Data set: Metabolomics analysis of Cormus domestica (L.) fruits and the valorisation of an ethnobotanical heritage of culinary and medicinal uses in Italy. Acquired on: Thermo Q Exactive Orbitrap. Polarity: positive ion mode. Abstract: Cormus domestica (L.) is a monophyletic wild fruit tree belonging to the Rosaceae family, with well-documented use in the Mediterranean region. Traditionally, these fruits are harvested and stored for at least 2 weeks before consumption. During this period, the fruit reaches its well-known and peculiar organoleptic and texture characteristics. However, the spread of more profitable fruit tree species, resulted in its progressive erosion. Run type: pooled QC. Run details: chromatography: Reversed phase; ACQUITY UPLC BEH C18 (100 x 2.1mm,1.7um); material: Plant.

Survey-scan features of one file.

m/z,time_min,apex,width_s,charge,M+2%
198.1850,8.95,1.3e6,3,-,-
135.1166,8.95,1.1e6,3,-,-
209.1897,8.95,1.1e6,3,-,-
153.1271,8.95,1.0e6,3,-,-
84.9595,8.95,8.9e6,146,-,-
249.1822,8.95,7.0e6,3,1,-
294.2061,8.95,2.2e6,2,1,-
191.1792,8.95,1.7e6,3,-,-
347.1250,8.95,1.1e6,3,-,-
299.1615,8.96,6.6e6,3,1,-
221.1170,8.96,2.5e6,3,1,-
337.2345,8.96,1.3e6,7,1,-
338.2604,8.96,2.1e6,3,1,33
251.1613,8.96,1.0e6,7,-,-
134.9963,8.97,7.3e6,145,-,-
319.2241,8.98,6.6e6,3,1,-
297.2422,8.98,3.3e6,3,1,-
311.1612,8.98,1.6e6,6,1,-
267.1563,8.98,1.3e6,4,-,-
289.1793,8.99,1.1e6,6,1,-
149.0959,8.99,2.4e6,3,1,-
230.2476,9.00,6.3e6,3,1,-
359.2400,9.00,5.9e6,3,1,-
354.2846,9.00,4.1e6,2,1,-
415.2110,9.00,3.0e6,2,1,-
453.1668,9.00,1.8e6,3,1,-
141.9584,9.00,2.5e6,4,-,-
346.3101,9.01,8.4e6,3,1,-
227.1638,9.02,2.1e6,3,1,-
195.1378,9.02,1.2e6,3,-,-
409.2556,9.02,1.1e6,10,1,-
335.2189,9.02,8.1e6,3,1,-
259.1665,9.02,1.4e6,3,1,-
295.2266,9.02,1.3e6,3,1,-
90.9765,9.03,4.5e6,68,-,-
318.2788,9.03,4.6e6,3,1,-
150.0153,9.03,1.7e6,99,-,-
269.1719,9.03,1.1e6,2,-,-
135.1166,9.03,1.0e6,3,-,-
249.1822,9.04,8.1e6,3,1,-
338.2608,9.04,2.9e6,3,1,34
325.1981,9.04,2.0e6,3,1,-
209.1534,9.04,1.3e6,3,-,-
209.1897,9.04,1.1e6,3,-,-
153.1271,9.04,1.1e6,3,-,-
333.2032,9.04,1.0e6,9,-,-
173.9847,9.04,4.1e6,3,-,-
191.1792,9.04,1.6e6,3,-,-
118.9792,9.05,5.5e6,2,-,-
76.0737,9.05,2.6e6,1,-,-
221.1895,9.05,9.9e5,3,-,-
348.3255,9.06,5.5e6,3,1,-
91.0523,9.06,3.2e6,3,-,-
212.2368,9.06,3.1e6,3,-,-
76.0736,9.07,3.5e6,3,-,-
134.0962,9.07,1.6e6,3,-,-
76.3244,9.07,1.1e6,3,-,-
241.1771,9.08,4.5e6,3,1,-
183.1351,9.08,2.3e6,2,-,-
141.9584,9.08,2.8e6,7,-,-
162.9914,9.09,1.4e6,7,-,-
471.3464,9.10,7.4e6,3,1,6
453.3358,9.10,2.3e6,3,1,-
292.2242,9.10,1.6e6,3,-,-
506.3837,9.10,1.2e6,3,1,-
605.3355,9.10,1.4e6,3,1,-
265.1771,9.10,1.3e6,10,-,-
579.3271,9.10,1.2e6,3,-,-
325.1981,9.11,3.1e6,3,1,-
272.2582,9.11,2.3e6,3,-,-
267.1564,9.11,1.7e6,3,-,-
140.0680,9.11,1.7e6,21,-,-
173.9847,9.11,3.8e6,7,-,-
294.2401,9.11,1.3e6,2,-,-
349.0596,9.13,1.2e6,3,-,-
302.2840,9.13,2.7e6,3,1,-
102.9701,9.14,1.4e6,199,-,-
162.9914,9.14,1.3e6,3,-,-
338.2601,9.14,3.0e6,3,1,35
227.2002,9.14,1.0e6,4,-,-
257.1508,9.15,2.2e6,3,1,-
267.1928,9.15,1.2e6,4,-,-
331.1876,9.17,1.6e6,3,1,-
290.2839,9.17,2.7e6,3,1,-
365.1355,9.17,2.0e6,3,1,-
161.0958,9.18,1.6e6,3,-,-
271.1665,9.18,1.5e6,3,1,-
299.1615,9.18,8.4e6,3,1,-
277.1796,9.18,7.8e6,3,1,-
337.0746,9.18,1.3e6,14,-,-
203.1064,9.18,1.0e6,3,-,-
348.3257,9.19,7.2e6,3,1,-
489.3569,9.19,1.9e6,3,1,-
471.3465,9.19,1.2e6,3,1,-
141.9584,9.21,2.3e6,3,-,-
437.1930,9.21,2.2e6,3,1,-
338.2603,9.21,1.0e6,3,-,-
267.1564,9.22,2.6e6,3,1,-
361.1981,9.22,1.6e6,3,1,-
293.2086,9.23,2.6e6,4,1,-
287.1979,9.23,1.4e6,3,1,-
301.1772,9.24,1.4e6,3,-,-
249.1847,9.25,4.5e6,3,1,-
271.1665,9.25,2.0e6,3,-,-
343.2953,9.25,7.0e6,3,1,-
365.2771,9.25,6.7e6,3,1,-
294.2402,9.25,1.1e6,3,-,-
378.3210,9.25,1.0e6,3,-,-
281.1721,9.27,1.4e6,4,1,-
285.2035,9.27,9.9e5,3,-,-
511.3390,9.27,9.3e6,3,1,6
309.2034,9.27,3.1e6,3,1,-
453.3358,9.27,2.0e6,3,1,-
306.2789,9.28,6.2e6,3,1,-
295.2266,9.28,5.6e6,3,1,-
357.2010,9.28,1.5e6,4,1,-
277.2159,9.28,1.4e6,3,1,-
219.1741,9.28,1.4e6,3,-,-
393.2608,9.28,1.1e6,7,-,-
330.2636,9.29,4.5e6,4,1,-
256.2632,9.29,1.8e6,3,1,-
333.2033,9.29,1.6e6,6,1,-
227.1639,9.29,3.9e6,4,1,-
267.1564,9.29,1.7e6,3,-,-
195.1378,9.29,1.6e6,4,-,-
311.2209,9.29,9.9e5,5,-,-
191.0853,9.30,4.3e6,3,1,-
277.1197,9.30,1.7e6,3,1,-
141.9584,9.31,2.2e6,4,-,-
221.1508,9.31,2.0e6,3,-,-
225.1818,9.32,1.2e6,2,-,-
349.2346,9.33,1.8e6,5,1,-
162.9914,9.33,1.3e6,13,-,-
173.9847,9.34,3.6e6,73,-,-
338.2662,9.34,1.4e6,3,-,-
289.2135,9.34,1.2e6,3,-,-
163.0751,9.34,4.7e6,4,1,-
141.9584,9.34,2.3e6,5,-,-
381.2608,9.34,1.7e6,4,1,-
273.1459,9.35,3.7e6,3,1,-
379.2451,9.35,2.7e6,3,1,-
256.2996,9.35,1.5e6,3,-,-
343.1537,9.35,1.4e6,4,1,-
185.0571,9.35,1.1e6,3,-,-
222.1825,9.35,1.0e6,2,-,-
195.1016,9.36,3.3e6,3,1,-
200.2007,9.36,1.8e6,3,-,-
487.3413,9.36,1.3e6,4,1,-
318.3153,9.36,2.7e6,3,1,-
509.3234,9.37,7.4e6,3,1,6
161.0958,9.37,2.9e6,5,1,-
302.3051,9.37,1.1e6,3,-,-
349.1408,9.38,1.0e6,3,-,-
201.0883,9.38,3.8e6,3,1,-
255.1927,9.38,1.7e6,5,-,-
305.1506,9.38,1.2e6,3,1,-
177.1271,9.38,1.2e6,3,-,-
284.2218,9.38,1.1e6,3,-,-
159.1166,9.39,2.5e6,3,1,-
312.2530,9.39,1.0e6,3,-,-
273.1822,9.39,1.3e6,3,-,-
255.2428,9.41,1.5e6,3,-,-
141.9583,9.42,1.9e6,1,-,-
98.9840,9.42,1.7e6,3,-,-
251.1640,9.42,1.4e6,3,1,-
125.9861,9.42,3.9e6,33,-,-
163.0387,9.44,8.7e6,3,1,-
181.0493,9.44,7.7e6,2,1,-
579.2924,9.44,6.1e6,2,1,6
511.3390,9.44,5.1e6,3,1,6
205.0858,9.44,4.6e6,3,1,-
324.2166,9.44,3.8e6,2,1,-
317.1147,9.44,3.7e6,3,1,-
369.1281,9.44,1.3e6,3,-,-
223.0966,9.44,1.1e6,2,-,-
453.3358,9.44,1.1e6,3,-,-
135.0802,9.44,1.0e6,3,-,-
269.2473,9.45,9.4e6,3,1,-
338.2321,9.45,2.9e6,3,1,-
333.2032,9.45,1.7e6,4,1,-
363.1111,9.45,1.6e6,2,-,-
286.2738,9.45,1.1e6,3,-,-
278.2477,9.46,1.0e6,3,-,-
305.2109,9.46,9.2e6,3,1,-
338.2663,9.46,3.1e6,3,-,-
349.2710,9.47,5.0e6,3,1,-
309.2784,9.47,1.0e6,3,-,-
348.3258,9.47,9.6e6,3,1,-
313.1431,9.48,2.7e6,3,1,-
335.1250,9.48,9.2e6,3,1,-
162.9915,9.48,1.3e6,13,-,-
515.5506,9.49,9.5e6,3,1,6
280.2609,9.49,4.8e6,3,1,-
524.4434,9.49,1.9e6,2,1,-
326.2453,9.49,1.8e6,3,-,-
240.2684,9.49,1.1e6,3,-,-
318.2401,9.49,4.0e6,4,1,-
296.2582,9.49,1.5e6,3,1,-
271.2200,9.49,1.2e6,3,-,-
295.1666,9.50,1.8e6,2,1,-
255.1927,9.50,1.1e6,3,-,-
337.2347,9.50,1.1e6,4,-,-
281.1721,9.51,9.3e6,3,1,-
259.1902,9.51,3.1e6,3,1,-
323.2191,9.52,1.2e6,4,-,-
379.0832,9.52,1.1e6,3,-,-
559.3235,9.52,1.0e6,2,-,-
339.2695,9.52,9.9e5,3,-,-
317.1146,9.52,6.7e6,3,1,8
324.2164,9.52,5.7e6,3,1,-
338.2320,9.52,4.1e6,3,1,-
363.1109,9.52,3.0e6,3,1,-
369.1280,9.52,2.4e6,3,1,-
310.2350,9.52,2.3e6,3,1,-
310.2006,9.52,1.6e6,3,-,-
121.0282,9.52,1.6e6,3,-,-
288.2532,9.52,1.4e6,2,-,-
387.0775,9.52,1.4e6,3,1,54
395.1376,9.52,1.0e6,3,-,-
338.2661,9.53,5.3e6,3,-,-
265.1771,9.53,1.2e6,6,-,-
251.2003,9.54,6.3e6,3,1,-
377.2658,9.54,2.6e6,4,1,-
347.2552,9.54,1.5e6,3,1,-
191.1792,9.54,1.5e6,3,-,-
173.0781,9.54,1.3e6,50,-,-
292.2244,9.55,1.1e6,2,-,-
374.3260,9.56,1.0e6,3,-,-
315.1936,9.56,1.2e6,4,-,-
493.3285,9.57,1.4e6,3,1,-
293.2447,9.58,1.4e6,4,1,-
141.9584,9.58,2.0e6,4,-,-
346.3099,9.58,1.3e6,3,1,-
359.2551,9.58,1.0e6,2,-,-
361.2216,9.59,5.1e6,3,1,-
258.2790,9.59,4.5e6,3,1,-
378.2486,9.59,1.4e6,3,-,-
274.1881,9.60,2.0e6,2,-,-
348.3257,9.60,4.7e6,3,1,-
495.3445,9.60,1.7e6,3,1,-
293.1720,9.61,3.8e6,3,1,-
333.2032,9.61,2.4e6,3,1,-
320.2560,9.61,2.4e6,4,1,-
141.9584,9.61,1.9e6,1,-,-
83.0815,9.61,1.6e6,3,-,-
473.3617,9.61,1.1e6,2,1,-
91.0543,9.61,3.2e6,3,-,-
277.2161,9.61,3.1e6,3,1,-
317.2084,9.61,3.1e6,3,1,-
291.1929,9.61,1.7e6,3,-,-
91.0525,9.61,1.7e6,3,-,-
200.2007,9.62,9.4e6,2,1,-
222.1826,9.62,4.6e6,3,1,-
141.9584,9.62,2.4e6,2,-,-
293.2085,9.63,7.7e6,3,1,-
285.2422,9.63,3.8e6,3,1,-
295.1876,9.63,2.2e6,3,1,-
271.2265,9.63,2.1e6,3,1,-
393.2605,9.63,1.6e6,4,1,-
185.1144,9.65,1.4e6,51,-,-
455.3514,9.66,1.7e6,3,1,-
284.3309,9.66,1.5e6,3,1,-
287.1979,9.66,1.4e6,2,-,-
495.3443,9.66,1.1e6,3,-,-
473.3620,9.67,2.1e6,3,1,-
365.2659,9.68,4.0e6,6,1,-
493.3283,9.68,1.0e6,3,1,-
134.9963,9.69,7.7e6,55,-,-
318.2401,9.70,2.9e6,6,1,-
311.2190,9.70,2.7e6,3,1,-
279.1928,9.70,2.4e6,3,1,42
257.2108,9.70,1.3e6,3,-,-
303.1693,9.70,1.9e6,2,-,-
235.1664,9.70,1.5e6,2,-,-
299.2578,9.72,1.2e6,5,-,-
379.2815,9.72,1.1e6,4,1,-
321.2398,9.72,9.3e6,3,1,-
313.2734,9.72,2.5e6,3,1,-
265.1771,9.72,1.6e6,3,-,-
305.2448,9.72,1.0e6,7,-,-
340.2819,9.73,7.4e6,3,1,-
281.2472,9.73,1.0e6,6,1,-
467.3491,9.73,1.4e6,3,1,-
280.2633,9.74,2.1e6,3,1,-
214.2162,9.74,1.7e6,2,-,-
320.2557,9.74,5.6e6,3,1,-
315.1929,9.75,8.3e6,2,1,-
255.2316,9.75,2.3e6,3,1,-
345.2033,9.75,1.5e6,3,-,-
411.0933,9.75,1.1e6,3,1,-
310.2374,9.75,3.8e6,2,1,-
349.2345,9.75,2.7e6,4,1,-
107.0490,9.75,1.4e6,2,-,-
311.1616,9.75,1.3e6,2,-,-
228.2320,9.75,1.1e6,2,-,-
290.2324,9.76,4.6e6,2,1,-
231.1588,9.76,2.7e6,2,-,-
104.1068,9.76,1.3e6,3,-,-
139.1115,9.76,1.3e6,3,-,-
302.2324,9.76,1.2e6,2,-,-
318.2637,9.76,1.1e6,2,-,-
361.2709,9.76,4.6e6,3,1,-
339.2891,9.76,3.2e6,3,1,-
291.1929,9.76,2.8e6,3,1,-
283.1489,9.77,4.2e6,3,1,-
149.0231,9.77,4.1e6,11,-,-
305.1308,9.77,3.2e6,3,1,-
342.2999,9.77,3.0e6,3,1,-
412.2427,9.77,1.4e6,3,2,-
342.2222,9.77,1.0e6,2,-,-
269.2085,9.78,8.7e6,3,1,-
277.2161,9.78,8.3e6,2,1,-
339.1904,9.78,2.7e6,2,1,-
179.1428,9.78,2.0e6,2,-,-
309.2421,9.78,1.5e6,3,1,-
247.2265,9.78,1.4e6,2,-,-
107.0701,9.78,1.1e6,3,-,-
434.2558,9.78,2.1e6,3,2,-
453.7913,9.78,2.0e6,3,2,-
116.1432,9.78,1.3e6,53,-,-
431.7782,9.78,1.2e6,3,2,-
478.2820,9.79,3.4e6,3,2,-
456.2689,9.79,2.7e6,3,2,-
497.8173,9.79,2.5e6,3,2,-
475.8044,9.79,2.5e6,3,2,-
375.2139,9.79,1.0e6,3,-,-
500.2950,9.79,3.4e6,3,2,-
522.3083,9.79,3.3e6,2,2,-
519.8306,9.79,2.6e6,2,2,-
544.3212,9.79,2.6e6,2,2,-
541.8437,9.79,2.2e6,2,2,-
563.8567,9.80,1.8e6,3,2,-
585.8696,9.80,1.4e6,2,2,-
588.3472,9.80,1.3e6,3,2,-
304.2480,9.80,4.6e6,3,1,-
287.2215,9.80,2.8e6,3,1,-
566.3344,9.80,2.0e6,3,2,-
316.2479,9.80,1.1e6,3,-,-
610.3604,9.80,1.0e6,2,2,-
199.1690,9.81,9.2e6,2,1,-
111.1167,9.81,5.3e6,3,1,-
293.2084,9.81,2.1e6,4,-,-
439.3390,9.81,1.4e6,3,-,-
332.2792,9.81,1.1e6,3,-,-
300.2895,9.82,1.3e6,3,-,-
313.2346,9.82,3.3e6,4,1,-
471.3464,9.82,2.1e6,3,1,-
310.1688,9.82,1.2e6,2,-,-
493.3284,9.83,5.9e6,3,1,-
393.2607,9.83,1.8e6,4,1,-
273.2058,9.83,4.6e6,3,1,-
277.2160,9.83,4.0e6,2,-,-
339.1905,9.83,1.7e6,2,-,-
315.1564,9.84,2.5e6,2,1,-
335.2189,9.84,2.0e6,3,1,-
367.2156,9.84,1.1e6,3,-,-
341.2061,9.84,4.1e6,3,1,-
330.3363,9.84,4.0e6,3,1,-
357.2608,9.84,3.3e6,2,1,-
311.1261,9.84,3.2e6,4,1,-
298.3466,9.85,1.1e6,3,-,-
263.1979,9.85,1.1e6,3,-,-
335.1891,9.85,1.0e6,2,-,-
381.1944,9.85,9.9e5,3,1,-
525.3547,9.85,3.0e6,3,1,-
331.1877,9.85,1.1e6,3,-,-
320.2557,9.86,3.0e6,2,1,-
297.2037,9.86,1.4e6,2,-,-
113.0959,9.86,1.1e6,6,-,-
269.2085,9.87,2.4e6,3,1,-
401.2870,9.87,2.0e6,3,1,-
375.2141,9.87,1.7e6,3,1,-
157.0833,9.87,1.6e6,52,-,-
312.2531,9.88,3.6e6,2,1,-
395.2765,9.88,1.9e6,4,1,-
183.1015,9.88,1.8e6,3,-,-
324.2527,9.88,1.1e6,2,-,-
551.3185,9.88,5.5e6,5,1,-
419.2402,9.88,4.1e6,3,1,-
226.1587,9.88,1.0e6,3,-,-
441.1882,9.89,2.8e6,2,1,-
329.1593,9.89,2.5e6,2,1,-
827.4394,9.89,2.1e6,2,1,-
462.3056,9.89,1.9e6,2,-,-
448.2900,9.89,1.2e6,2,-,-
323.1979,9.89,1.0e6,3,-,-
463.2663,9.89,6.7e6,3,1,-
595.3446,9.89,6.4e6,3,1,8
141.9583,9.89,1.4e6,2,-,-
493.2014,9.89,1.3e6,2,-,-
368.2791,9.90,3.1e6,2,-,-
634.4157,9.90,2.5e6,3,1,-
590.3893,9.90,2.1e6,4,-,-
763.4596,9.90,1.8e6,1,1,-
370.2949,9.90,1.0e6,2,-,-
507.2925,9.90,6.2e6,5,1,-
639.3708,9.90,6.0e6,3,1,8
302.3052,9.90,3.9e6,3,1,-
377.2084,9.90,2.8e6,2,1,-
384.3103,9.90,2.2e6,2,1,-
